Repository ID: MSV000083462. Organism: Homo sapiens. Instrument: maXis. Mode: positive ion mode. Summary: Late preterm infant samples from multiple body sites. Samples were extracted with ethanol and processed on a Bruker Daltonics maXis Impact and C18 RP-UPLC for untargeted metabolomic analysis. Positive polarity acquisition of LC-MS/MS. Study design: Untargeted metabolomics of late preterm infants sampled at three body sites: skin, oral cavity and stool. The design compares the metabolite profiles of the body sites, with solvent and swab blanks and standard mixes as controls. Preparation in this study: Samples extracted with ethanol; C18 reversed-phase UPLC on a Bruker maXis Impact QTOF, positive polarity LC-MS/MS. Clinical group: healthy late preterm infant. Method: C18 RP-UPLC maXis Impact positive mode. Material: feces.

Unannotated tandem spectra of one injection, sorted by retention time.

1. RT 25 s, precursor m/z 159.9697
strong (>30%): 132.1020 149.0597
medium (5-30%): 86.0972 129.0530 133.1053 150.0629 151.0962
weak (<5%): 153.0639 159.9693

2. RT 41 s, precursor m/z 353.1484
strong (>30%): 191.0595 207.0555 209.0691 219.0545 237.0640
medium (5-30%): 112.9882 115.0053 133.0175 149.0105 151.0275 171.0327 173.0469 189.0440 307.1470

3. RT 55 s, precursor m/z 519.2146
strong (>30%): 188.0710
medium (5-30%): 146.0607 189.0739 205.0978 337.1044
weak (<5%): 144.0809 159.0916 188.0113 206.1004 338.1044

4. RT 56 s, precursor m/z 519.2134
strong (>30%): 188.0708
medium (5-30%): 146.0602 189.0740 205.0976 337.1043
weak (<5%): 132.0824 144.0826 147.0655 149.0611 159.0955

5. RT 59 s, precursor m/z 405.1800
strong (>30%): 217.0753 235.0854 245.0693 263.0808
medium (5-30%): 181.0521 199.0641 218.0792 227.0569 341.1644
weak (<5%): 143.1067 188.0703 236.0910 246.0743 264.0849

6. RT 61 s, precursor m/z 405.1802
strong (>30%): 199.0638 217.0747 235.0844 245.0702 263.0812
medium (5-30%): 181.0518 218.0786 227.0578 246.0714 341.1651
weak (<5%): 149.0580 219.0757 236.0913 264.0838

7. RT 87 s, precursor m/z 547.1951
strong (>30%): 337.1058
medium (5-30%): 233.0777 338.1083
weak (<5%): 339.1132

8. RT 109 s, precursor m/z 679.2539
strong (>30%): 337.1065 365.1378
medium (5-30%): 338.1088 366.1402
weak (<5%): 367.1455

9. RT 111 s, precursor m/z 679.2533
strong (>30%): 337.1051 365.1369
medium (5-30%): 338.1095 366.1405
weak (<5%): 339.1157 367.1446

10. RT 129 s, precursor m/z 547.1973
strong (>30%): 337.1058
medium (5-30%): 233.0791 338.1091
weak (<5%): 339.1078

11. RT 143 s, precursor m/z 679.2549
strong (>30%): 337.1066 365.1382
medium (5-30%): 338.1089 366.1413
weak (<5%): 367.1441

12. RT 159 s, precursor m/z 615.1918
strong (>30%): 337.1068
medium (5-30%): 301.0741 338.1107
weak (<5%): 339.1137

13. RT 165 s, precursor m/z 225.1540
strong (>30%): 207.1504
medium (5-30%): 95.0607 96.0685 105.0354 109.0751 136.1016 149.0594 179.1541 208.1517
weak (<5%): 97.0736 111.0952 165.1418 179.0011 179.1207

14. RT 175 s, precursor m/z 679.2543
strong (>30%): 337.1074 365.1386
medium (5-30%): 338.1102 366.1423
weak (<5%): 181.0500 365.0701 367.1475

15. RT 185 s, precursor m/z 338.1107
strong (>30%): 116.0720 197.1270 235.0849 338.1094
medium (5-30%): 83.0509 129.0684 181.0961 217.0690 267.0596 319.1685

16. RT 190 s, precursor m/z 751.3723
strong (>30%): 138.0568 168.0665 186.0767 204.0887 366.1420 545.2960 546.2997
medium (5-30%): 126.0569 144.0674 199.1106 227.1775 312.1974 367.1486 520.3587

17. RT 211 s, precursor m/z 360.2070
strong (>30%): 105.0344 163.0766
medium (5-30%): 89.0605 133.0895 159.0646 163.0306 164.0771 207.0550 216.1252 218.1020 233.0701 251.0811 277.0963 337.1747

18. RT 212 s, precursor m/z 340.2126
strong (>30%): 105.0347 163.0768
medium (5-30%): 73.0313 89.0602 95.0500 106.0392 124.0795 133.0862 153.0671 164.0806 209.1284 245.0727 267.1554 338.1118

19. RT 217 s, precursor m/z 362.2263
strong (>30%): 105.0348 163.0765
medium (5-30%): 73.0292 89.0622 107.0799 133.0877 164.0813 216.1232 345.1784
weak (<5%): 97.0659 106.0366 283.1000

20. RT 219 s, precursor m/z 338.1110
strong (>30%): 215.0236 321.2166 336.2199 338.1104
medium (5-30%): 105.0339 197.0119 221.1633 239.1814 247.0264 267.1561 300.1998 322.2147

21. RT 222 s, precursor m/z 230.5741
strong (>30%): 105.0350 149.0612 197.0141 215.0245
medium (5-30%): 77.0405 95.0503 106.0385 150.0645 160.9930 179.0033 216.0275
weak (<5%): 163.0285 180.0065 198.0172

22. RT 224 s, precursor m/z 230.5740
strong (>30%): 105.0353 149.0611 197.0143 215.0249
medium (5-30%): 77.0402 95.0504 106.0387 150.0643 160.9928 179.0034 216.0280
weak (<5%): 163.0293 181.0404 198.0178

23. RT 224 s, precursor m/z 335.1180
strong (>30%): 105.0348 197.0140 215.0247 230.0723 267.0566 285.0672
medium (5-30%): 145.0186 149.0612 160.9929 163.0294 179.0034 181.0402 207.0560 225.0665

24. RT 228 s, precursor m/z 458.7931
strong (>30%): 89.0613 133.0866 233.0801 251.1639
medium (5-30%): 102.0695 124.0804 177.1146 247.0594 249.1449 252.1671 285.0659 457.2369
weak (<5%): 87.0452 234.0844

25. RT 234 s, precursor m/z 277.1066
strong (>30%): 277.1075
medium (5-30%): 119.0750 120.0816 130.0648 214.1606 215.0219 232.1712
weak (<5%): 105.0348 107.0493 118.0666 144.0835 197.0165 215.1681 233.1729

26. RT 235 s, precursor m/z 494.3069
strong (>30%): 215.0233 267.0561 285.0675 303.0304
medium (5-30%): 89.0606 133.0864 149.0624 179.0031 197.0159 233.0802 241.1356 285.1317 311.0847 475.1762

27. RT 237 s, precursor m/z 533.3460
strong (>30%): 89.0615 133.0874 177.1129
medium (5-30%): 124.0825 131.0730 144.0796 149.0590 155.1000 166.0916 215.0255 221.1418 277.0995 321.1220 325.1328

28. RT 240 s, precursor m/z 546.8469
strong (>30%): 337.1079
medium (5-30%): 89.0612 133.0872 233.0802 338.1110
weak (<5%): 102.0701 124.0821 177.1136 339.1143

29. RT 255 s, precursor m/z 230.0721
strong (>30%): 105.0350 149.0611
medium (5-30%): 95.0512 150.0653 179.0029 197.0143 215.0260
weak (<5%): 77.0399 123.0839 160.9924 181.0419

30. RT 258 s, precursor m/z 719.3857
strong (>30%): 126.0560 204.0879
medium (5-30%): 138.0561 168.0680 186.0772 205.0918
weak (<5%): 84.0443 127.0601 144.0639
